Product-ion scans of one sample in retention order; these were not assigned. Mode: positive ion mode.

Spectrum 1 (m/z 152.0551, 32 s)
|peak_mz|height|
|---|---|
|89.059|82|
|90.064|16|
|121.065|100|
|122.034|5|
|122.056|8|
|124.990|12|
|128.019|9|
|133.086|11|
|134.094|6|
|135.088|8|
|137.109|10|
|152.056|69|

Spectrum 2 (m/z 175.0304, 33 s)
|peak_mz|height|
|---|---|
|100.075|52|
|121.064|31|
|130.084|100|
|145.063|52|
|149.035|52|

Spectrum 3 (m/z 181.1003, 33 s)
|peak_mz|height|
|---|---|
|119.068|13|
|122.059|9|
|134.013|7|
|136.072|9|
|138.093|9|
|141.957|21|
|146.032|16|
|159.966|21|
|163.087|100|
|165.074|11|
|167.044|18|

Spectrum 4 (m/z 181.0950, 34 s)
|peak_mz|height|
|---|---|
|95.972|4|
|102.984|3|
|112.086|6|
|121.040|3|
|127.071|3|
|135.050|3|
|135.095|4|
|145.083|4|
|158.041|4|
|162.063|6|
|163.084|30|
|165.056|9|
|167.046|6|
|181.096|100|

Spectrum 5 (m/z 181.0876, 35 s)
|peak_mz|height|
|---|---|
|97.971|100|
|101.056|62|
|122.045|51|
|123.045|62|
|125.027|76|
|129.035|59|
|139.960|65|
|150.056|59|
|156.006|86|
|163.071|68|
|163.094|76|

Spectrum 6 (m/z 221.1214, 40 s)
|peak_mz|height|
|---|---|
|83.021|4|
|91.056|4|
|116.066|10|
|122.031|4|
|122.056|100|
|134.959|5|
|140.064|11|
|144.104|8|
|149.131|6|
|174.127|5|
|180.946|4|
|202.007|4|
|205.184|8|
|219.024|4|

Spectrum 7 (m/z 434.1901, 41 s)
|peak_mz|height|
|---|---|
|92.107|7|
|127.090|7|
|134.096|6|
|156.150|5|
|166.087|6|
|201.069|12|
|227.101|5|
|281.130|8|
|308.215|5|
|321.140|7|
|323.154|9|
|347.199|6|
|405.145|6|
|434.191|100|

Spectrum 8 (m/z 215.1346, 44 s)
|peak_mz|height|
|---|---|
|100.073|6|
|116.069|100|
|117.071|5|
|142.014|7|

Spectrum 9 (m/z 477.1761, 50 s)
|peak_mz|height|
|---|---|
|127.999|15|
|144.066|9|
|148.987|11|
|190.126|9|
|200.057|11|
|218.074|21|
|258.071|20|
|269.038|9|
|276.075|83|
|277.069|11|
|277.087|12|
|294.087|44|
|368.126|9|
|477.175|100|

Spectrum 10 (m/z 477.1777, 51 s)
|peak_mz|height|
|---|---|
|128.001|9|
|146.014|6|
|204.088|17|
|220.114|7|
|236.078|8|
|242.097|8|
|246.058|6|
|258.073|9|
|276.074|51|
|277.078|6|
|373.055|5|
|413.005|5|
|459.162|12|
|477.176|100|

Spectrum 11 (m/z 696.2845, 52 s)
|peak_mz|height|
|---|---|
|228.050|5|
|236.082|8|
|258.066|10|
|276.074|43|
|277.073|9|
|294.092|6|
|361.148|5|
|433.530|5|
|458.053|5|
|459.169|6|
|477.173|100|
|478.172|16|
|479.166|8|
|507.110|5|

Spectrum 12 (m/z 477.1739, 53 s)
|peak_mz|height|
|---|---|
|127.999|9|
|198.990|5|
|200.059|11|
|217.101|16|
|220.121|9|
|258.066|15|
|269.047|5|
|276.075|60|
|277.079|15|
|287.044|5|
|294.083|29|
|388.159|7|
|398.133|5|
|477.174|100|

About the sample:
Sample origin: Homo sapiens
MS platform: maXis
Study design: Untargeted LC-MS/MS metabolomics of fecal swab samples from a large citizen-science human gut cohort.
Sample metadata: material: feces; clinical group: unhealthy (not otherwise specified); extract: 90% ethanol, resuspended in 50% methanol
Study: AmericanGut3K dataset
